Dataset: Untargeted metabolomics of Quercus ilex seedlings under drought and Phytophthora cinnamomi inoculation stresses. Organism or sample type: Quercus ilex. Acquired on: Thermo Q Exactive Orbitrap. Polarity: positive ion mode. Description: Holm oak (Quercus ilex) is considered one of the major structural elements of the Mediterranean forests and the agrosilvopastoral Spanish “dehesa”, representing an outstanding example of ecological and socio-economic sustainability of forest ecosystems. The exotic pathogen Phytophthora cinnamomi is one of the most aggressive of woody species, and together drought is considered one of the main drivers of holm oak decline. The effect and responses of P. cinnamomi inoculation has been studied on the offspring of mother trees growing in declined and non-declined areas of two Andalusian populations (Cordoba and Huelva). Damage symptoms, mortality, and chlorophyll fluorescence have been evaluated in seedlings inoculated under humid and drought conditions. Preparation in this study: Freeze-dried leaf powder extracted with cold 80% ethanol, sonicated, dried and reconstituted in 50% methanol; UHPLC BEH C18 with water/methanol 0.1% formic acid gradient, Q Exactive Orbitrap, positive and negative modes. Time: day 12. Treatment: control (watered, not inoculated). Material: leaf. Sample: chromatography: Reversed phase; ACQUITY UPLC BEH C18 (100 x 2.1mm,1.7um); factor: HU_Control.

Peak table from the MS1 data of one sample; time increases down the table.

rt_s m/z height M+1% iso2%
591 269.208 2.5e6 19 -
592 309.203 1.3e7 17 -
592 287.221 2.7e6 18 -
592 445.313 1.5e6 22 -
593 425.214 5.4e6 21 4
593 647.339 5.0e6 38 9
593 499.375 3.2e6 31 -
594 149.023 4.1e6 - -
595 694.400 4.3e6 40 10
595 335.257 3.1e6 26 -
595 350.175 2.9e6 50 -
595 371.326 2.5e6 21 -
595 261.221 2.4e6 15 -
595 659.363 1.9e6 38 -
595 677.374 1.9e6 35 -
595 761.325 1.8e6 33 -
595 405.260 1.6e6 24 -
595 77.704 1.5e6 - -
595 767.343 1.5e6 32 -
595 393.308 3.5e6 23 -
595 497.310 3.2e6 29 -
596 449.286 1.4e6 26 -
596 322.271 3.6e6 20 -
597 394.328 2.0e6 28 -
597 324.253 1.1e7 21 -
597 107.049 7.2e6 7 -
597 345.182 4.2e6 24 9
597 195.101 4.0e6 12 -
597 251.164 2.9e6 17 -
597 352.284 1.8e6 22 -
597 149.059 1.7e6 - -
597 391.178 1.4e6 - -
598 242.284 1.6e6 18 -
599 499.375 2.8e6 34 -
599 325.162 2.6e6 19 -
599 397.292 7.1e6 23 -
599 320.255 6.2e6 19 -
599 591.271 5.7e6 37 8
600 518.323 9.3e6 28 5
600 540.305 5.0e6 30 7
600 278.639 4.4e6 29 -
600 104.107 3.5e6 - -
600 402.357 8.6e6 26 3
600 358.164 1.3e7 36 -
600 250.141 2.5e6 13 -
600 261.221 1.8e6 20 -
600 249.182 1.6e6 17 -
601 694.400 3.8e6 35 9
601 322.271 3.2e6 19 -
601 363.286 2.3e6 21 -
601 725.365 1.8e6 48 -
601 476.276 2.8e6 25 -
601 489.354 1.9e6 29 -
601 535.287 1.6e6 30 -
601 281.247 5.5e6 21 -
601 299.258 2.9e6 18 -
601 319.224 1.4e6 21 -
602 307.260 2.3e6 19 -
602 140.068 2.0e6 - -
603 274.214 2.9e6 18 -
603 194.115 2.8e6 - -
604 371.162 1.5e6 - -
604 532.347 1.0e7 32 6
604 497.310 7.5e6 29 5
604 553.276 5.6e6 33 8
604 335.257 4.6e6 22 -
604 599.273 3.5e6 32 -
604 261.221 3.0e6 19 12
604 605.290 2.4e6 30 -
604 534.294 1.8e6 61 -
604 269.149 1.5e6 44 -
605 341.304 2.0e6 25 -
605 240.232 1.8e6 14 -
605 363.286 7.6e6 25 -
605 262.214 2.2e6 16 -
606 394.328 2.0e6 21 -
606 518.323 1.0e7 28 6
606 104.107 9.6e6 6 -
606 540.305 5.6e6 26 6
606 278.639 5.1e6 27 -
606 483.380 2.1e6 34 -
606 535.286 1.5e6 28 -
606 333.276 1.4e6 26 -
607 321.239 4.1e6 19 -
607 476.276 2.8e6 27 -
608 250.214 3.5e6 15 -
608 228.232 2.8e6 13 -
609 352.245 1.7e6 18 -
610 701.371 7.6e6 38 10
610 553.276 4.5e6 30 8
610 359.172 3.5e6 39 -
610 355.284 2.6e6 19 -
610 532.347 9.3e6 27 6
610 599.273 4.3e6 30 8
610 261.221 2.9e6 17 -
610 473.362 2.4e6 30 -
610 605.290 2.1e6 28 -
610 515.320 1.8e6 21 16
610 335.257 1.7e6 24 -
610 455.351 1.6e6 36 -
610 534.294 1.4e6 63 -
610 305.246 4.2e6 22 -
611 463.266 6.1e6 27 5
611 323.255 6.0e6 19 -
611 283.263 2.5e6 22 -
612 739.380 2.8e6 46 11
612 477.438 4.9e6 34 -
612 312.184 4.8e6 16 -
612 149.023 3.2e6 - -
612 266.188 1.9e6 23 -
612 923.459 1.4e6 53 -
613 312.362 4.8e6 24 -
613 381.276 2.8e6 29 -
613 172.133 7.2e6 10 -
613 194.115 3.9e6 10 -
613 368.219 3.2e6 20 -
613 187.133 1.5e6 - -
614 362.200 2.4e6 21 -
614 261.221 2.3e6 12 11
614 316.203 5.7e6 23 8
614 520.339 2.4e6 32 -
614 262.214 2.1e6 11 -
614 240.232 1.7e6 - -
614 104.107 1.7e6 - -
615 701.371 6.6e6 34 8
615 384.193 4.5e6 25 -
615 359.171 2.4e6 38 -
616 297.240 2.7e6 17 -
616 845.501 2.8e6 49 16
617 341.266 6.7e6 18 -
617 477.333 6.5e6 32 -
617 263.198 1.6e6 - -
617 385.292 9.6e6 22 3
617 497.359 5.7e6 30 -
617 270.315 3.6e6 21 -
617 424.362 1.7e6 26 -
617 380.336 1.6e6 26 -
617 429.318 1.0e7 26 4
618 473.344 6.2e6 28 -
618 517.370 3.7e6 29 -
618 353.268 3.6e6 25 -
618 391.224 1.9e6 - -
618 468.389 1.9e6 28 -
618 512.415 1.8e6 33 -
618 561.396 2.2e6 29 -
618 278.145 3.4e6 26 -
619 172.133 8.8e6 10 -
619 194.115 5.9e6 8 -
619 355.282 5.4e6 21 -
619 430.388 3.7e6 35 -
619 187.133 1.9e6 - -
619 210.110 1.5e6 - -
619 188.128 2.3e6 - -
619 165.112 2.0e6 - -
619 368.219 1.7e6 - -
619 109.101 1.7e6 - -
619 292.203 6.2e6 20 8
619 507.488 5.4e6 39 -
619 237.221 3.9e6 18 -
619 344.217 3.4e6 21 -
619 907.465 2.3e6 63 18
619 322.222 1.5e6 - -
620 313.273 1.6e6 - -
620 677.371 8.2e6 35 10
620 347.172 3.5e6 35 -
620 331.283 2.0e6 17 -
620 104.107 3.6e6 - -
620 520.339 3.1e6 29 -
620 279.647 1.8e6 27 -
620 542.321 1.8e6 28 -
621 469.328 4.7e6 31 -
621 333.239 3.6e6 22 -
621 478.292 1.6e6 29 -
621 313.177 3.8e6 19 -
621 302.245 1.9e6 - -
622 90.976 8.8e6 - -
622 277.213 1.8e6 - -
622 325.234 4.5e6 16 8
622 353.268 5.5e6 26 -
622 391.224 3.2e6 24 -
622 437.220 2.3e6 26 -
622 991.558 2.3e6 51 21
622 370.295 2.2e6 22 -
622 504.265 1.4e6 64 -
623 425.287 3.6e6 24 -
623 367.281 2.9e6 22 -
623 253.213 5.4e6 17 -
623 278.145 2.1e6 33 -
624 374.302 4.8e6 23 -
624 376.318 4.5e6 24 -
624 745.412 3.5e6 47 12
624 315.252 3.3e6 19 -
624 335.255 2.9e6 20 -
624 275.258 2.3e6 19 -
625 341.266 1.2e7 20 -
625 497.359 9.1e6 35 6
625 385.292 8.0e6 22 -
625 331.284 3.0e6 19 -
625 479.349 2.0e6 35 -
625 703.386 1.7e6 38 -
625 677.371 1.3e7 33 8
625 429.318 5.8e6 23 8
625 347.171 4.0e6 37 -
625 473.344 3.8e6 24 -
625 517.370 2.1e6 33 -
625 505.253 1.7e6 28 -
625 561.396 1.7e6 27 -
626 679.417 2.6e6 39 -
626 242.247 1.3e7 17 -
627 125.986 9.4e6 - -
627 357.203 4.5e6 22 -
627 309.239 1.5e6 - -
627 90.976 9.3e6 - -
627 74.096 7.1e6 - -
628 425.377 1.0e7 35 -
628 149.023 3.6e6 - -
628 311.305 3.2e6 25 -
628 318.219 1.1e7 23 7
628 559.519 8.8e6 38 8
628 370.232 6.5e6 24 -
628 245.226 4.0e6 18 -
628 325.320 3.4e6 26 -
628 339.337 1.8e6 30 -
628 432.202 1.8e6 23 -
628 75.560 1.6e6 - -
628 299.237 1.5e6 39 -
628 184.169 1.5e6 - -
629 581.501 9.9e6 39 9
629 79.075 3.3e6 - -
629 348.238 3.2e6 32 13
629 580.396 1.9e6 32 -
629 438.219 1.5e6 - -
629 829.506 9.9e6 44 12
629 311.255 9.2e6 16 -
629 423.239 3.1e6 42 -
629 771.503 1.7e6 50 -
629 515.318 3.7e6 28 -
630 351.250 1.9e6 - -
630 619.438 1.7e6 33 -
630 350.326 1.7e6 19 -
630 703.386 1.5e6 34 -
630 487.360 9.3e6 31 6
630 522.354 7.6e6 24 5
630 531.386 5.0e6 34 -
630 280.654 4.8e6 29 -
630 544.336 4.7e6 29 -
630 575.412 2.9e6 34 -
630 394.352 2.9e6 21 -
630 482.404 2.6e6 28 -
630 438.378 2.1e6 28 -
630 526.430 1.9e6 33 -
630 377.325 1.7e6 27 -
630 277.213 3.0e6 19 -
631 104.107 1.2e7 6 -
631 326.245 1.6e6 24 -
631 377.266 9.0e6 22 -
631 496.339 7.6e6 31 7
631 518.321 5.2e6 26 -
631 267.647 4.1e6 22 -
631 501.354 3.6e6 - -
631 349.271 4.7e6 23 -
632 616.527 2.0e6 36 -
632 306.219 1.5e6 - -
632 439.356 1.0e7 34 -
632 399.241 8.0e6 24 -
632 352.215 2.7e6 20 -
632 604.527 2.5e6 41 -
632 353.245 8.1e6 21 8
632 315.289 6.3e6 21 -
632 405.258 4.8e6 29 -
632 265.252 4.3e6 19 -
632 651.552 2.9e6 37 -
632 383.326 2.6e6 22 -
632 346.331 2.3e6 - -
632 476.409 2.1e6 25 -
632 360.347 1.8e6 28 -
632 332.315 1.8e6 - -
632 325.235 1.7e6 - -
632 615.422 1.7e6 40 -
633 441.372 1.1e7 32 5
633 423.361 2.9e6 36 -
633 505.253 1.5e6 28 -
634 541.334 8.2e6 30 16
634 337.307 9.0e6 21 -
634 515.318 6.6e6 25 6
634 339.250 1.9e6 20 -
635 831.521 1.4e6 44 -
635 278.245 1.3e7 17 -
635 323.195 1.2e7 20 -
635 104.107 1.0e7 5 -
635 256.263 9.3e6 18 -
635 522.355 6.5e6 25 -
635 301.201 4.5e6 26 12
635 363.184 4.2e6 21 -
635 301.213 2.8e6 19 -
635 279.231 2.5e6 20 -
635 393.239 2.3e6 22 -
635 333.150 2.1e6 - -
635 385.166 1.8e6 20 -
635 391.182 1.8e6 19 -
635 335.151 1.6e6 21 39
635 544.336 4.2e6 24 -
635 280.654 3.5e6 29 -
635 441.282 1.4e6 28 -
636 501.354 1.8e6 33 -
636 497.359 2.7e6 35 -
637 90.976 1.1e7 - -
637 328.261 6.7e6 20 -
637 322.271 2.3e6 22 -
637 306.279 1.7e6 22 -
637 149.023 2.8e6 - -
638 479.349 9.0e6 34 -
638 439.356 1.1e7 33 -
638 541.334 6.3e6 31 -
638 191.179 3.2e6 14 -
638 473.359 1.7e6 28 -
639 533.501 8.8e6 41 -
639 207.174 4.1e6 16 -
639 747.428 1.9e6 41 -
639 511.519 1.6e6 - -
639 217.195 1.4e6 - -
639 340.215 6.8e6 21 -
639 294.219 4.1e6 23 -
640 335.255 1.9e6 26 -
640 423.361 8.5e6 32 -
640 543.335 7.8e6 32 7
640 457.367 2.4e6 27 -
640 497.338 2.0e6 30 -
640 549.352 1.7e6 33 -
640 458.398 1.7e6 35 -
640 134.996 1.2e7 - -
640 441.372 1.1e7 34 5
641 102.128 5.4e6 - -
641 325.271 5.0e6 20 -
641 501.375 3.6e6 35 -
641 545.401 2.2e6 24 -
641 369.297 1.1e7 21 3
641 413.323 1.0e7 24 4
641 457.349 6.9e6 28 -
641 353.266 6.3e6 20 -
642 90.976 1.2e7 - -
642 348.286 1.4e6 - -
642 303.231 1.4e6 - -
642 290.245 3.7e6 21 -
642 132.958 3.4e6 - -
642 268.263 3.2e6 - -
643 418.202 2.3e6 21 -
643 390.197 1.8e6 - -
643 370.224 1.7e6 - -
643 265.252 1.0e7 19 -
643 327.336 6.5e6 25 -
643 647.502 5.2e6 36 16
643 440.235 4.3e6 25 -
643 434.218 4.2e6 22 -
643 441.888 4.1e6 60 -
643 382.279 3.7e6 31 -
643 247.242 3.3e6 - -
643 76.064 3.1e6 - -
643 70.568 2.4e6 - -
643 582.412 2.3e6 43 -
643 502.205 2.2e6 20 -
643 482.382 1.7e6 - -
643 301.770 1.5e6 - -
643 306.782 1.5e6 - -
644 320.234 1.3e7 21 9
644 301.252 5.6e6 42 -
644 341.352 4.7e6 28 -
644 313.320 4.1e6 21 -
644 350.253 4.1e6 30 19
644 382.203 3.6e6 23 63
644 361.234 2.3e6 - -
644 325.321 2.0e6 - -
644 356.279 1.7e6 - -
644 424.219 1.4e6 - -
645 485.359 2.3e6 32 -
645 495.380 1.6e6 45 -
645 634.537 1.5e6 40 -
646 379.281 1.0e7 21 -
646 415.236 2.3e6 - -
646 90.976 1.3e7 - -
646 496.294 2.9e6 29 -
648 319.194 2.0e6 20 -
648 325.211 1.7e6 20 -
648 365.199 1.5e6 - -
649 330.276 7.2e6 23 -
649 308.294 2.1e6 26 -
649 395.255 2.0e6 21 -
649 441.252 1.4e6 - -
649 501.375 1.4e6 34 -
649 325.271 3.7e6 21 -
649 413.323 2.5e6 22 -
649 457.349 2.0e6 27 18
650 369.297 3.4e6 22 -
650 292.261 2.6e6 19 -
651 408.308 2.5e6 27 -
651 365.302 1.4e6 23 -
651 483.380 2.1e6 35 -
651 533.284 1.7e6 28 -
652 829.506 2.4e6 51 13
653 466.534 2.1e6 37 -
